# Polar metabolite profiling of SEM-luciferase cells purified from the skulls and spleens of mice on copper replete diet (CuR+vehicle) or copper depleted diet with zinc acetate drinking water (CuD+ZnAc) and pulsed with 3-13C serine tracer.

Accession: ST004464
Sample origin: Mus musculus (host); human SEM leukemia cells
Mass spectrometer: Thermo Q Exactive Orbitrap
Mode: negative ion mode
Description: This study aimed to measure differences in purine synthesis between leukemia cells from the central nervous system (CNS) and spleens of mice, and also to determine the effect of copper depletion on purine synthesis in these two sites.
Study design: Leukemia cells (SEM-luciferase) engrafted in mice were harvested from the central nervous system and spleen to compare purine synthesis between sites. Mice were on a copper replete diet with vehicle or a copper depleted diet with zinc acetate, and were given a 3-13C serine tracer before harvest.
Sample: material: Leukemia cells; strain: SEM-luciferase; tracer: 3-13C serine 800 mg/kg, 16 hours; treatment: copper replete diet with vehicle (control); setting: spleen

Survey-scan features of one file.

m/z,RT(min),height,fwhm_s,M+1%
125.018,7.87,1.8e5,9,-
435.079,7.89,3.0e6,21,21
383.987,7.89,1.8e6,13,18
137.007,7.89,6.3e5,15,-
287.042,7.89,6.1e5,17,-
320.966,7.89,4.4e5,15,-
145.051,7.89,4.0e5,28,-
229.959,7.89,3.0e5,10,-
201.078,7.89,1.8e5,5,-
295.886,7.91,1.1e6,17,-
461.076,7.91,8.0e5,13,-
274.972,7.91,4.6e5,12,-
109.041,7.91,3.8e5,16,-
152.981,7.91,3.6e5,12,-
441.090,7.91,3.1e5,14,-
129.056,7.91,2.2e5,10,-
232.974,7.91,1.8e5,7,-
255.234,7.93,2.8e6,29,-
218.031,7.93,1.9e6,32,-
283.265,7.93,1.8e6,26,-
350.976,7.93,1.2e6,24,-
166.055,7.93,9.7e5,21,-
235.046,7.93,8.4e5,31,-
134.048,7.93,7.9e5,22,-
165.020,7.93,7.6e5,21,-
331.049,7.93,6.0e5,12,-
205.036,7.93,5.5e5,6,-
112.012,7.93,5.1e5,14,-
100.988,7.93,3.8e5,12,-
184.992,7.93,3.0e5,6,-
100.041,7.93,3.0e5,21,-
98.490,7.93,3.0e5,12,-
407.065,7.93,2.6e5,10,-
203.020,7.95,2.2e6,9,-
335.063,7.95,1.0e6,16,-
297.884,7.95,8.7e5,17,-
212.076,7.95,8.4e5,20,-
95.980,7.95,7.0e5,21,-
445.044,7.95,6.9e5,8,-
409.044,7.95,6.2e5,15,-
347.027,7.95,5.7e5,18,-
449.076,7.95,5.5e5,13,-
129.039,7.95,5.1e5,63,-
227.202,7.95,3.5e5,18,-
74.025,7.95,2.8e5,21,-
565.947,7.95,2.3e5,10,-
138.986,7.97,2.0e6,31,-
189.004,7.97,1.9e6,32,-
429.049,7.97,1.8e6,7,-
327.034,7.97,9.0e5,8,-
111.020,7.97,3.8e5,18,-
265.149,7.97,3.5e5,6,-
229.977,7.99,8.0e5,23,-
96.978,7.99,6.1e5,15,-
365.037,8.01,2.1e6,15,-
522.089,8.01,1.9e6,11,-
421.063,8.01,1.5e6,8,-
303.466,8.01,1.3e6,10,-
116.983,8.01,1.1e6,30,-
76.970,8.01,9.3e5,21,-
607.940,8.03,2.4e6,9,-
372.032,8.03,1.5e6,8,-
86.000,8.03,1.5e6,9,-
123.902,8.03,1.2e6,16,-
73.030,8.05,1.2e6,5,-
336.328,8.05,1.1e6,25,-
608.161,8.05,1.1e6,6,-
301.043,8.07,2.7e6,15,-
570.999,8.08,2.8e6,20,-
838.138,8.08,1.7e6,10,-
271.005,8.10,1.9e6,13,-
571.054,8.10,1.6e6,10,-
212.999,8.12,1.8e6,7,-
350.050,8.12,1.5e6,10,-
408.060,8.12,9.8e5,9,-
391.034,8.14,2.9e6,18,-
406.010,8.14,2.4e6,17,-
515.233,8.20,1.7e6,40,-
174.985,8.24,2.6e6,8,-
73.030,8.24,2.2e6,9,-
375.045,8.26,1.4e6,9,-
88.012,8.28,1.8e6,33,-
72.993,8.28,1.5e6,10,-
375.004,8.29,2.9e6,32,-
91.717,8.29,2.4e6,29,-
571.055,8.31,1.9e6,7,-
131.035,8.33,2.7e6,30,-
393.015,8.33,2.4e6,24,-
117.008,8.35,2.8e6,21,-
91.717,8.35,2.2e6,28,-
354.066,8.39,1.3e6,14,-
487.202,8.41,2.9e6,40,-
351.080,8.41,2.0e6,14,-
197.982,8.43,1.9e6,9,-
73.030,8.43,1.8e6,14,-
454.158,8.47,2.6e6,18,-
86.001,8.51,2.6e6,6,-
175.080,8.51,2.5e6,13,-
502.220,8.51,1.3e6,9,-
135.945,8.51,1.3e6,8,-
571.055,8.52,2.5e6,14,-
350.050,8.52,1.3e6,10,-
391.089,8.54,1.5e6,18,-
258.986,8.54,1.2e6,73,-
175.084,8.56,3.1e6,11,-
570.999,8.56,2.4e6,28,-
393.014,8.56,8.6e5,8,-
332.077,8.58,1.6e6,25,-
365.038,8.58,9.0e5,16,-
409.100,8.60,1.8e6,22,-
139.004,8.60,1.0e6,17,-
687.103,8.62,1.2e6,10,-
681.098,8.62,7.9e5,7,-
305.052,8.64,3.2e6,46,-
665.120,8.64,2.1e6,11,49
74.025,8.64,1.7e6,16,-
261.062,8.64,1.0e6,38,-
123.902,8.64,9.8e5,49,-
249.026,8.64,9.8e5,5,-
216.015,8.64,9.2e5,9,-
507.081,8.64,9.0e5,8,-
175.061,8.64,7.7e5,7,-
723.174,8.64,7.5e5,8,-
426.939,8.64,5.8e5,31,-
152.060,8.66,3.1e6,14,-
461.076,8.66,1.7e6,22,-
297.154,8.66,1.4e6,119,-
326.189,8.66,1.4e6,61,-
177.041,8.66,1.1e6,8,-
287.042,8.66,9.8e5,11,-
136.041,8.66,9.7e5,15,-
116.983,8.66,9.0e5,6,-
572.002,8.66,5.4e5,13,-
340.061,8.66,5.3e5,11,-
251.042,8.66,4.9e5,10,-
321.047,8.68,2.5e6,23,-
157.022,8.68,2.5e6,14,-
329.032,8.68,2.1e6,11,-
534.124,8.68,2.1e6,15,-
247.047,8.68,1.7e6,18,-
505.064,8.68,1.1e6,11,-
392.053,8.68,1.1e6,14,-
306.009,8.68,1.0e6,6,-
217.036,8.68,9.8e5,16,-
327.034,8.68,9.2e5,17,-
157.124,8.68,8.6e5,90,-
125.025,8.68,7.8e5,13,-
344.061,8.70,3.0e6,11,-
323.063,8.70,2.5e6,39,-
291.084,8.70,2.4e6,15,-
168.028,8.70,1.9e6,14,-
511.068,8.70,1.4e6,11,-
197.977,8.70,1.3e6,9,-
201.021,8.70,1.1e6,22,-
389.035,8.70,1.1e6,23,-
350.976,8.70,8.6e5,60,-
437.021,8.70,6.8e5,10,-
141.020,8.70,6.5e5,31,-
228.997,8.70,6.3e5,10,-
489.070,8.70,5.8e5,13,-
114.056,8.70,4.0e5,10,-
268.056,8.70,3.7e5,7,-
390.082,8.72,2.5e6,13,-
353.010,8.72,1.0e6,11,-
108.043,8.72,9.9e5,10,-
394.065,8.72,9.4e5,11,-
460.107,8.72,9.1e5,7,-
98.967,8.72,9.0e5,38,-
242.177,8.72,7.5e5,161,-
451.092,8.72,6.3e5,8,-
279.073,8.72,5.4e5,17,-
189.004,8.72,5.3e5,18,-
278.999,8.73,1.2e6,23,-
369.058,8.73,1.1e6,51,-
104.036,8.73,1.1e6,13,-
116.983,8.73,8.9e5,17,-
361.023,8.73,8.3e5,11,-
335.036,8.73,6.4e5,14,-
187.098,8.73,6.1e5,6,-
137.025,8.73,4.5e5,18,-
550.119,8.73,2.9e5,20,-
226.019,8.75,1.1e6,255,-
262.019,8.75,8.0e5,10,-
523.076,8.75,4.9e5,10,-
91.022,8.75,4.0e5,11,-
80.965,8.77,2.0e6,157,-
259.978,8.77,8.8e5,41,-
402.050,8.77,5.1e5,20,-
201.041,8.77,3.6e5,31,-
181.992,8.77,3.4e5,24,-
226.182,8.77,3.1e5,66,-
164.036,8.77,3.0e5,17,-
124.988,8.77,2.9e5,10,-
72.993,8.79,1.2e6,43,-
336.328,8.79,1.1e6,155,-
198.986,8.79,9.9e5,38,-
205.160,8.79,9.8e5,168,-
293.052,8.79,9.1e5,15,-
197.996,8.79,7.6e5,17,-
358.092,8.79,5.3e5,11,-
